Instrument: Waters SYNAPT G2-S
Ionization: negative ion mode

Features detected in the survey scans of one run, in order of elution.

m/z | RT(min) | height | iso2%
254.923 | 0.24 | 8.0e2 | -
145.061 | 0.71 | 1.3e3 | -
256.975 | 0.86 | 1.5e3 | -
244.938 | 0.86 | 1.4e3 | -
124.007 | 0.86 | 1.4e3 | -
103.040 | 0.86 | 1.4e3 | -
241.000 | 0.86 | 6.1e2 | -
456.801 | 0.92 | 2.3e3 | -
330.840 | 0.92 | 1.8e3 | -
470.963 | 0.92 | 1.7e3 | -
424.895 | 1.00 | 2.1e3 | -
550.858 | 1.00 | 2.0e3 | -
363.877 | 1.00 | 9.5e2 | -
206.959 | 1.00 | 8.7e2 | -
254.853 | 1.00 | 7.8e2 | -
280.988 | 1.06 | 1.4e3 | -
116.929 | 1.06 | 4.6e2 | -
292.956 | 1.12 | 2.3e3 | -
354.928 | 1.12 | 2.0e3 | -
115.004 | 1.12 | 1.8e3 | -
458.975 | 1.12 | 1.6e3 | -
266.976 | 1.12 | 1.6e3 | -
314.938 | 1.12 | 1.5e3 | -
173.081 | 1.12 | 1.4e3 | -
213.000 | 1.12 | 1.3e3 | -
270.957 | 1.12 | 6.7e2 | -
148.033 | 1.12 | 5.7e2 | -
216.013 | 1.12 | 5.3e2 | -
180.066 | 1.20 | 1.8e3 | -
405.096 | 1.20 | 1.6e3 | -
280.930 | 1.20 | 1.6e3 | -
115.040 | 1.20 | 7.3e2 | -
146.046 | 1.20 | 6.5e2 | -
323.034 | 1.26 | 2.2e3 | -
183.051 | 1.26 | 1.8e3 | -
317.047 | 1.26 | 1.8e3 | -
206.987 | 1.26 | 1.7e3 | -
286.101 | 1.26 | 1.6e3 | -
218.012 | 1.26 | 1.5e3 | -
157.014 | 1.26 | 1.5e3 | -
154.062 | 1.26 | 1.4e3 | -
127.051 | 1.26 | 1.1e3 | -
296.904 | 1.26 | 1.0e3 | -
374.989 | 1.26 | 1.0e3 | -
231.097 | 1.26 | 6.9e2 | -
365.066 | 1.26 | 5.5e2 | -
357.039 | 1.26 | 4.1e2 | -
356.978 | 1.26 | 3.2e2 | -
387.048 | 1.34 | 1.2e3 | -
186.928 | 1.34 | 8.3e2 | -
296.987 | 1.34 | 6.2e2 | -
174.077 | 1.34 | 5.9e2 | -
218.066 | 1.39 | 1.6e3 | -
242.044 | 1.39 | 1.4e3 | -
184.060 | 1.39 | 1.3e3 | -
172.061 | 1.39 | 1.2e3 | -
258.042 | 1.39 | 1.1e3 | -
231.990 | 1.39 | 7.8e2 | -
275.850 | 1.39 | 5.9e2 | -
254.914 | 1.39 | 4.2e2 | -
213.087 | 1.47 | 2.3e3 | -
171.027 | 1.47 | 1.8e3 | -
234.006 | 1.47 | 1.7e3 | -
273.093 | 1.47 | 1.3e3 | -
309.050 | 1.47 | 1.1e3 | -
302.084 | 1.47 | 7.9e2 | -
353.042 | 1.47 | 7.4e2 | -
152.035 | 1.47 | 4.7e2 | -
187.108 | 1.53 | 2.4e3 | -
166.012 | 1.53 | 2.0e3 | -
528.089 | 1.53 | 1.7e3 | -
382.025 | 1.53 | 1.6e3 | -
232.996 | 1.53 | 1.1e3 | -
250.037 | 1.53 | 8.6e2 | -
447.986 | 1.53 | 5.6e2 | -
298.067 | 1.59 | 2.4e3 | -
174.955 | 1.59 | 1.4e3 | -
210.038 | 1.59 | 1.4e3 | -
344.036 | 1.59 | 1.3e3 | -
122.061 | 1.59 | 1.3e3 | -
199.021 | 1.59 | 1.3e3 | -
346.073 | 1.59 | 7.6e2 | -
133.050 | 1.67 | 2.3e3 | -
143.034 | 1.67 | 1.9e3 | -
387.047 | 1.67 | 1.4e3 | -
320.931 | 1.67 | 1.4e3 | -
130.966 | 1.67 | 7.5e2 | -
409.027 | 1.67 | 5.5e2 | -
422.068 | 1.73 | 2.0e3 | -
409.056 | 1.73 | 1.6e3 | -
242.045 | 1.73 | 1.1e3 | -
336.068 | 1.81 | 2.4e3 | -
379.106 | 1.81 | 1.9e3 | -
281.029 | 1.81 | 1.5e3 | -
250.073 | 1.81 | 1.2e3 | -
267.071 | 1.87 | 2.3e3 | -
419.111 | 1.87 | 2.1e3 | -
243.133 | 1.87 | 1.8e3 | -
154.049 | 1.87 | 1.6e3 | -
173.008 | 1.87 | 1.3e3 | -
